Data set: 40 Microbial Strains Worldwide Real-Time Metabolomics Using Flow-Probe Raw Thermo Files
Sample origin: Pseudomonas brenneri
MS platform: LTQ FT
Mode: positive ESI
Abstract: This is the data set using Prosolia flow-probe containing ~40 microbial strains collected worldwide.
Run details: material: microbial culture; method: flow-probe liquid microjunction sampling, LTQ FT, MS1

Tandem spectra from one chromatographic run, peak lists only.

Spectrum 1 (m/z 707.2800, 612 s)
mass|Rel. Int.
365.0406|999
381.1286|57
509.1277|90
510.1316|87
526.1693|79
543.1207|147
544.1644|176
545.1035|109
564.5482|70
587.0598|74
621.8918|75
623.0353|174
640.0065|84
645.1992|172
646.1744|268
647.0800|203
648.2466|71
659.8870|76
660.8854|179
662.0506|140
663.3141|113
664.3363|82
677.2051|82
678.2690|56
687.4039|158
688.3223|299
689.3331|381
690.3475|259

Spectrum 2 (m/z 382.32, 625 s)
mass|Rel. Int.
201.0209|66
218.9344|999
220.0465|92
305.0711|53
308.2342|161
321.0303|146
322.9781|69
335.0837|49
338.0691|64
338.9601|48
351.8785|59
353.1826|60
354.0153|65
363.0332|254
364.1062|218
365.1269|217
366.0729|42
372.8012|87
373.8238|53

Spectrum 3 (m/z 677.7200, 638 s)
mass|Rel. Int.
359.2803|108
377.2567|999
378.2624|193
395.2711|355
396.2462|72
659.3553|775
660.3722|211

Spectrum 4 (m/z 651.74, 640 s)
mass|Rel. Int.
333.2311|97
351.2484|818
352.2566|141
359.2701|41
369.2532|289
370.2846|47
377.2662|406
378.2967|91
395.2625|150
632.4095|144
633.3774|999
634.3820|248

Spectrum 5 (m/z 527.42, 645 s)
mass|Rel. Int.
347.0665|999
348.0540|129
365.0717|846
366.0871|108
407.0078|80
466.1480|68
467.0831|749
468.1205|132
509.1234|327
510.1285|80

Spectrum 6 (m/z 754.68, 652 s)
mass|Rel. Int.
429.1745|64
471.2294|919
472.3064|167
473.3405|44
531.1096|57
571.4681|89
591.1436|99
612.4152|128
613.3420|173
631.3909|49
672.2053|45
672.7949|41
693.2056|134
694.1901|77
695.3137|537
708.0002|110
709.1904|119
710.3147|214
711.2648|999
723.2499|99
724.1077|62
731.2883|53
735.3428|257
736.3882|259
737.3649|79

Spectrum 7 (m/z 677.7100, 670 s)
mass|Rel. Int.
359.2621|107
377.2704|999
378.2514|208
395.2651|374
396.2841|70
659.3130|747
660.3288|228

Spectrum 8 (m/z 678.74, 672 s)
mass|Rel. Int.
359.2929|78
377.3006|879
378.2707|245
395.2718|326
396.2824|83
596.2601|40
659.3682|999
660.3905|269

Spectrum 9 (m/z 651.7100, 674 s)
mass|Rel. Int.
333.2453|85
351.2381|744
352.2427|139
369.2283|281
370.1930|45
377.2723|383
378.2506|79
395.2219|140
632.1533|63
633.3098|999
634.3630|230

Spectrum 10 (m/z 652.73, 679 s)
mass|Rel. Int.
333.2209|55
351.2315|591
352.2292|167
369.2433|209
370.2582|50
377.2746|284
378.2683|74
395.2816|106
633.3132|999
634.2521|381
635.3194|52

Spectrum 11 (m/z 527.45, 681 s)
mass|Rel. Int.
347.0481|999
348.0692|117
365.0873|819
366.0495|114
406.9985|176
437.0724|49
445.0608|54
445.9838|65
446.9776|57
466.1056|211
467.0442|947
468.0846|166
481.0728|56
481.9898|59
496.0651|82
496.6678|72
497.2684|92
498.0505|50
506.1119|75
507.9610|65
509.0780|381
510.0593|147
511.3443|53
517.0768|62
517.9455|91

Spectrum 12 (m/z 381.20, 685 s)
mass|Rel. Int.
219.0112|999
317.6909|179
321.0244|441
322.0107|141
334.0841|330
335.1118|279
336.1402|285
337.0809|209
338.1083|214
343.9985|133
344.9756|144
350.0278|246
350.9360|238
352.0372|565
353.0268|253
353.9189|168
354.7955|142
356.8597|136
359.6606|145
360.9009|146
362.1119|949
363.0517|956
364.1747|596
365.2951|285
371.0269|532
371.8351|754
372.6676|373
373.1868|311

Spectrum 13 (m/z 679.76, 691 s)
mass|Rel. Int.
377.2897|386
378.2540|485
379.2845|91
395.2789|136
396.2758|177
597.1572|48
660.3649|999
661.3517|212

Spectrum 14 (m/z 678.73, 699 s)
mass|Rel. Int.
359.3170|84
377.2914|908
378.2770|248
395.2664|326
396.2254|93
596.2677|70
659.3184|999
660.3080|327
661.3895|40

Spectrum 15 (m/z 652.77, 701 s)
mass|Rel. Int.
333.2616|47
351.2564|550
352.2772|147
369.2519|196
370.2663|51
377.2937|275
378.2615|86
395.2737|92
633.3444|999
634.3325|318
635.4279|55

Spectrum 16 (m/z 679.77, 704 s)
mass|Rel. Int.
360.3021|42
377.3081|381
378.2737|499
379.3014|99
395.2891|133
396.2910|185
597.2078|45
598.0250|43
660.3256|999
661.3576|219

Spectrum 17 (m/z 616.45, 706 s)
mass|Rel. Int.
543.1278|67
544.1198|42
556.1092|62
557.1535|999
558.1736|357
585.9797|40
597.2073|42
598.2234|116
599.2490|52

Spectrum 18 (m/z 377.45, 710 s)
mass|Rel. Int.
114.8710|513
115.8563|99
243.0852|60
245.2348|70
263.1481|139
280.3116|76
296.1403|56
306.2138|77
332.3009|395
335.2880|182
336.3275|52
346.0831|44
347.0954|396
347.9847|115
350.4325|146
358.1133|65
359.2136|999
360.2075|298
367.2585|131
368.0313|92
368.6528|55

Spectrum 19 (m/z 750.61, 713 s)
mass|Rel. Int.
336.2818|54
417.0943|101
426.3443|87
498.1652|190
507.1228|196
507.7682|48
528.1612|44
579.2248|312
579.9842|57
587.1821|74
588.1627|427
588.9145|123
609.2715|129
660.1516|290
660.7693|101
668.2438|79
669.2539|999
670.0472|125
689.1791|85
690.1130|104
710.1768|45
719.0562|66
720.1272|141
721.1267|47
726.5212|65
731.3004|194
732.3541|112

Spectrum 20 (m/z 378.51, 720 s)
mass|Rel. Int.
114.8884|562
115.8581|122
243.1274|56
245.1229|65
263.1817|134
280.1934|65
296.0266|54
297.3086|47
306.3586|54
332.2499|338
333.3094|95
335.2436|179
336.2765|56
347.1411|307
347.8780|249
349.0205|61
350.2925|133
351.3574|44
356.0717|41
359.2582|999
360.2879|337
361.1985|116
368.0636|75
369.2945|100
370.2976|66

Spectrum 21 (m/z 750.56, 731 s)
mass|Rel. Int.
336.1168|54
417.1499|131
426.1476|126
498.1836|229
507.1771|223
507.7816|59
570.2822|53
579.1612|318
579.7614|99
587.2417|78
588.2005|454
588.7352|135
609.3453|212
621.2835|56
660.2090|381
660.7655|133
668.1726|86
669.1796|999
669.8464|376
689.1602|72
690.2475|110
718.8451|55
720.2097|125
720.9294|59
726.1328|61
729.9136|58
731.1927|233
732.2495|178

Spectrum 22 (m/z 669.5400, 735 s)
mass|Rel. Int.
283.2312|277
311.2953|354
336.1257|97
417.0985|193
417.9053|117
426.1718|242
431.1782|114
498.1656|335
498.7759|105
506.1520|144
507.1353|569
507.9157|263
579.2449|452
580.0345|207
587.1945|203
588.2129|999
588.9520|681
609.2036|222
620.1923|106
621.0347|92
629.1648|91
638.2020|119
639.1573|266
639.9915|213
646.0198|102
647.0122|104
650.4061|226
651.4831|286

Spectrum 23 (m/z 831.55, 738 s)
mass|Rel. Int.
417.1567|150
498.2324|279
507.1413|183
579.1527|348
579.9625|148
588.2114|372
660.1890|430
660.7943|185
669.1826|640
669.8951|321
689.2643|134
690.2919|173
741.2740|648
741.9644|276
750.1906|999
750.8880|544
770.0613|194
771.1290|263
784.4495|158
800.0038|150
800.6313|124
801.2108|227
801.9414|136
807.8318|141
810.0570|130
811.7087|162
812.3558|147
813.1677|465

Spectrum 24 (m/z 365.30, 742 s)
mass|Rel. Int.
185.0072|115
202.9337|866
283.0892|349
283.8880|167
291.9345|79
295.0849|91
303.9973|357
305.0131|999
306.2106|111
312.8250|229
319.0355|118
321.0945|92
323.0658|108
333.9631|558
335.3182|150
336.1355|86
337.0903|141
338.2545|87
339.9901|72
344.2320|106
346.0662|265
347.0392|913
348.0073|250
349.0750|100
355.1213|440
355.6911|155
356.4126|246
357.3080|123

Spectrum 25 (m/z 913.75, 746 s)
mass|Rel. Int.
579.3217|395
588.2168|276
660.2046|423
669.2469|573
670.0885|343
741.2349|573
741.7832|279
742.4424|298
750.2358|739
750.8238|477
751.4982|399
822.2627|831
822.8817|391
823.5838|440
831.2695|999
831.8207|643
832.3571|452
852.1054|371
853.5590|411
867.4655|332
882.2220|614
883.1483|528
888.9443|289
889.9431|493
894.1705|685
895.0663|360
895.7070|270
896.4108|323

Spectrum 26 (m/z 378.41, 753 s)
mass|Rel. Int.
114.9031|548
115.9494|106
243.0454|59
245.1132|62
263.1692|140
280.2658|53
296.0302|81
297.2923|45
306.2541|57
332.2672|318
333.2800|104
335.2319|202
336.2396|71
338.0386|44
347.0816|393
347.8921|272
349.0884|66
350.2939|156
351.3542|48
357.4001|54
359.2462|999
360.2897|343
361.1715|117
363.3360|42
367.9331|68
369.1509|86
370.0212|85

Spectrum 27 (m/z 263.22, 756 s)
mass|Rel. Int.
94.8910|56
108.8954|62
120.9569|68
122.9415|52
135.0971|70
147.0482|50
148.9864|111
161.0428|83
163.1062|64
175.0673|77
181.9598|999
189.1765|65
190.7787|186
204.9765|67
219.0778|74
220.9212|50
223.9669|75
226.9896|70
233.0025|68
235.1009|101
238.9116|71
244.0261|106
245.0452|765
246.0836|82
247.0983|60
247.9629|62
253.0474|54
253.9918|907

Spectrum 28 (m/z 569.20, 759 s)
mass|Rel. Int.
407.0174|129
479.0392|150
486.8954|54
508.3003|93
509.0775|999
510.1400|40
523.0013|42
524.0218|40
529.3210|49
537.4353|45
538.1736|78
539.0729|173
540.0663|49
544.8571|44
545.9258|77
546.9421|44
547.7187|49
548.5050|43
550.0568|133
551.1290|187
552.1993|67
553.4850|57
554.2565|44
555.7107|44
556.5350|50
558.6312|77
559.4309|106
560.3250|92

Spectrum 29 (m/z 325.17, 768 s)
mass|Rel. Int.
126.8989|181
144.8305|793
162.8005|999
253.0288|110
264.8715|281
270.8986|779
280.2085|119
281.2083|137
282.2100|158
283.0659|134
288.2722|211
288.8924|637
293.9340|121
294.8702|196
296.0032|193
297.0701|231
298.0985|100
302.8569|171
304.0818|238
306.0162|339
307.0185|857
308.1100|309
310.3110|115
311.7429|128
312.9231|156
314.9906|303
315.8763|418
317.1907|156

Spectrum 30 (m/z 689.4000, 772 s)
mass|Rel. Int.
347.0595|167
365.0716|178
509.1656|620
510.1499|118
526.0856|64
527.1485|759
528.1715|174
547.3889|302
548.4626|126
569.1838|66
607.0892|114
608.1120|101
609.0250|74
628.2415|252
629.1578|999
630.1401|225
642.8696|123
643.6979|96
657.7028|101
658.2503|92
658.9764|212
659.9355|143
665.4857|87
669.8977|191
671.1049|311
671.7965|75
672.4011|124
678.9254|76

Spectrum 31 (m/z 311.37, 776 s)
mass|Rel. Int.
92.8918|169
96.9423|280
106.9103|283
108.9233|261
120.8988|487
123.0127|198
135.0261|590
139.0484|139
149.0844|436
163.0735|236
177.0853|165
219.0948|425
227.0356|181
237.1062|495
247.2381|160
252.9307|305
265.0851|195
266.1100|175
267.0154|175
280.8830|193
281.9378|299
283.0546|210
284.0007|146
292.1244|343
293.0500|999
294.0218|415
302.3214|512
303.0815|219

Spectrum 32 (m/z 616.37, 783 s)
mass|Rel. Int.
543.1920|68
556.1844|67
557.1838|999
558.1866|346
598.1630|111
599.1584|56

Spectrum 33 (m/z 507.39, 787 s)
mass|Rel. Int.
263.9752|94
336.0742|170
336.8643|70
344.0970|246
345.0577|444
345.6534|110
392.3519|68
417.1321|380
417.9384|121
425.1503|612
426.0941|999
426.9039|274
447.0714|153
461.0783|116
475.9027|102
477.1230|229
477.9919|267
483.4154|83
484.4668|100
486.2623|121
488.0894|201
489.0708|438
490.1711|261
491.9903|89
494.4277|67
497.1410|267
497.8116|123
498.4383|222

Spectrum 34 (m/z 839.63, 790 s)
mass|Rel. Int.
425.2766|144
506.1393|232
515.2176|241
587.2273|384
588.1153|156
596.2427|362
668.2094|314
668.8407|189
677.2914|607
678.0149|317
698.2197|141
749.2853|590
749.8755|167
758.3033|999
758.9040|373
759.5683|159
779.2116|219
793.2407|196
808.0745|204
809.1570|287
810.1030|174
815.7407|149
816.5774|183
818.1825|143
820.1165|150
820.9520|415
821.7341|136
822.4442|161

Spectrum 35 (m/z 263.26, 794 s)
mass|Rel. Int.
94.9943|67
108.9846|96
120.9979|84
135.0432|82
136.9415|69
149.1199|137
161.0553|94
163.0064|98
174.9761|90
181.9540|999
190.8536|218
204.9527|76
218.0066|64
218.9905|98
223.9095|74
226.9306|96
231.0790|65
233.0612|90
234.0575|64
235.0384|121
238.9542|111
243.9910|128
245.0198|936
246.0591|120
247.1218|64
248.1086|104
253.9283|969
254.7385|254

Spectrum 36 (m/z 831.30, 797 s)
mass|Rel. Int.
417.1721|138
498.1481|194
507.1816|192
579.2182|294
588.1380|319
660.2436|486
669.1993|639
669.8978|253
689.0914|123
690.0917|149
741.2103|500
741.9323|332
750.2448|999
750.9843|296
771.4225|223
783.5876|219
784.5077|173
785.3318|206
799.6066|167
800.2551|183
801.1469|312
806.7583|130
807.4409|196
811.5683|227
812.2562|276
813.1420|484
814.2394|194
815.2397|154

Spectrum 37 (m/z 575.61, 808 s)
mass|Rel. Int.
219.1854|207
237.1320|874
247.2835|240
265.1695|999
266.2308|69
293.2426|122
303.3290|81
321.2152|482
494.2581|77
501.4047|445
502.4116|90
515.1663|87
516.0865|83
519.3777|85
528.9912|68
530.2460|85
544.1794|101
545.1793|182
546.0599|177
551.7670|70
552.9163|137
554.3835|69
555.4269|132
556.4087|167
557.2564|324
558.2772|177
565.1843|161
565.8116|97

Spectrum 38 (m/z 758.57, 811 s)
mass|Rel. Int.
344.1086|66
425.1911|145
434.1276|93
506.1653|198
515.2589|218
587.2601|336
587.8501|84
596.1740|428
596.7968|115
617.2070|217
617.7618|72
668.3482|410
677.2068|999
677.9031|583
697.0369|65
698.0892|157
698.9578|82
709.1428|73
711.1133|232
712.2214|241
727.1848|63
728.2507|120
729.0088|93
735.2081|81
739.1553|128
739.8160|82
740.4567|169
742.3785|79

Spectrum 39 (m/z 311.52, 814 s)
mass|Rel. Int.
92.8814|251
94.8651|455
96.9034|364
106.8636|295
108.9964|401
110.9412|268
120.9019|672
123.0030|229
125.0024|203
134.9327|884
139.0167|183
148.9860|487
163.1183|372
177.0986|244
219.0972|505
237.1376|645
247.2329|312
252.9476|340
265.2185|282
266.9993|225
280.9392|228
281.9480|245
283.0187|228
292.8864|999
293.8329|699
298.7888|183
301.8180|516
303.0631|368

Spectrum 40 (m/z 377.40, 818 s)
mass|Rel. Int.
114.8952|453
115.9556|74
243.0321|64
245.2570|56
263.1469|115
280.2758|62
296.1335|49
306.2428|51
332.2477|357
335.2269|171
336.3020|51
345.9946|44
347.0940|295
347.9776|95
350.2229|119
356.0522|40
358.1378|87
359.1910|999
360.2114|247
362.8277|59
366.9668|67
368.1509|83
368.8545|60

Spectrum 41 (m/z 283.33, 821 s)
mass|Rel. Int.
94.9668|232
96.9113|159
106.9799|86
108.9599|149
110.9839|75
121.0014|171
122.9896|82
135.0357|139
149.0830|108
163.0851|101
180.9047|92
219.1656|89
237.0616|96
239.9639|104
252.9130|169
254.0128|141
255.0611|110
256.0545|94
261.9150|142
264.1205|151
264.9508|999
265.9514|331
266.9793|452
268.0350|213
269.0434|76
272.9217|141
273.8660|420
274.9278|196

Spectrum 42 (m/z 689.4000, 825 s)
mass|Rel. Int.
347.0697|161
365.1758|167
509.1736|566
510.1674|112
527.1379|677
528.1325|134
547.4118|458
548.4172|192
599.0309|80
607.1575|99
608.3931|97
628.1642|302
629.1341|999
630.1530|203
643.2145|136
644.1920|78
657.9863|191
658.9823|204
659.7363|81
666.1634|87
667.8049|72
668.8022|69
669.7197|148
670.4067|108
671.2439|382
672.2182|142
674.3905|73
678.7336|70

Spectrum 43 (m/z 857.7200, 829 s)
mass|Rel. Int.
661.4595|999
662.4858|399
673.4734|186
674.4576|77
675.4608|47
797.3414|55
810.4507|56
811.4225|47
817.2142|40
825.4999|246
826.5177|168
827.6331|69
834.1301|54
838.0397|54
838.7029|58
839.5618|152
840.7247|82
842.5457|83
843.6896|40

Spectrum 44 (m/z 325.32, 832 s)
mass|Rel. Int.
126.9143|212
144.8340|763
162.8279|999
252.9947|141
264.8889|324
271.0259|844
280.1114|115
281.0892|160
282.1661|156
283.0139|144
288.9841|463
294.0216|126
294.9224|206
296.0272|319
297.0900|333
298.1441|115
303.0074|233
303.9998|190
304.8774|203
306.1136|381
307.0342|967
308.1603|313
309.8851|144
310.8187|151
313.2541|213
315.0486|247
315.9054|644
317.1635|130

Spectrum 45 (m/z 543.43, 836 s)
mass|Rel. Int.
347.1884|139
363.0371|137
381.1061|365
407.0157|423
462.0114|159
470.1246|147
482.9966|456
487.9678|137
498.1613|254
512.4000|340
513.3411|348
515.0159|181
516.6985|145
519.9158|190
520.6893|142
522.0186|201
522.8522|303
524.0287|778
525.1076|999
526.2568|580
528.4837|167
529.7137|142
530.9709|148
531.7884|141
532.8954|174
533.4052|300
534.0982|430
535.0372|245

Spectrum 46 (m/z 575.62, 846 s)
mass|Rel. Int.
219.2081|198
237.1383|837
238.2363|59
247.1685|249
265.1602|999
266.2380|78
293.2822|160
303.3089|78
321.2293|406
494.0003|59
501.3987|373
502.4890|116
515.0103|72
519.5977|76
530.1093|84
544.3270|96
545.1128|77
545.6247|73
551.5443|87
554.4651|85
555.8801|77
556.4282|111
557.2537|258
558.2286|130
564.5304|60
565.3810|141
566.1301|126
566.8403|63

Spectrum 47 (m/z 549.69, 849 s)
mass|Rel. Int.
219.1123|205
237.1132|999
238.1817|210
239.0446|354
293.1469|187
298.3150|607
437.1343|112
467.1311|143
468.3188|180
469.3133|117
475.3506|227
488.2903|111
489.1071|125
503.1823|146
518.1246|195
518.9628|245
519.9811|192
520.9202|130
528.8389|155
529.9630|174
530.9312|428
532.0325|279
533.1222|108
534.4302|136
539.1510|233
539.7676|212
540.5156|176
541.3553|123

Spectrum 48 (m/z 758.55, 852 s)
mass|Rel. Int.
425.1337|98
434.1629|72
506.1972|138
506.9324|63
515.2307|163
587.2437|241
588.0555|80
596.2220|324
597.0535|95
617.2169|171
617.9940|55
668.1841|232
668.8362|103
677.4082|999
678.2920|111
698.4048|116
703.4536|47
711.0962|140
712.2563|169
714.3840|48
727.1425|44
728.2993|109
734.4549|62
735.4901|69
739.0406|99
739.6273|68
740.4075|162
742.3036|50

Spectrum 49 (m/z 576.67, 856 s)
mass|Rel. Int.
219.1326|201
237.1314|843
238.1872|120
247.1792|224
265.1465|999
266.2670|140
293.1339|208
303.2998|77
321.2296|634
322.3033|65
495.8908|64
501.4215|419
502.5139|123
519.4821|108
531.0831|153
545.3572|83
546.0901|100
547.0156|141
548.3548|63
553.3787|76
556.0295|108
556.9495|125
557.5762|105
558.3375|245
559.1816|149
563.8694|62
566.2087|115
566.9019|99

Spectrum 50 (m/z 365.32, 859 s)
mass|Rel. Int.
184.9856|162
202.9464|920
204.0102|64
275.0828|56
283.0416|305
283.8640|115
292.1263|81
304.0718|274
305.0212|886
306.0429|113
312.6825|169
319.0583|151
320.0674|80
321.1616|65
323.1582|78
325.1624|65
334.0223|391
335.0042|242
336.0865|86
337.0914|92
346.1118|195
347.0666|999
348.0809|214
350.8329|63
351.9896|60
355.1131|224
355.9128|237
357.2997|84

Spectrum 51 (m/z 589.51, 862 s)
mass|Rel. Int.
309.3090|239
345.0733|221
417.2045|307
418.1299|226
422.9586|206
426.1097|812
426.8849|657
428.0940|168
482.7947|340
498.2184|465
498.7823|178
499.4254|228
507.2017|999
507.9699|799
508.9771|293
529.1621|253
542.9716|190
558.0485|262
558.6895|273
559.2199|276
560.0193|279
568.9172|258
570.0818|282
571.0714|541
572.1769|268
579.2281|275
580.0403|299
581.0652|174
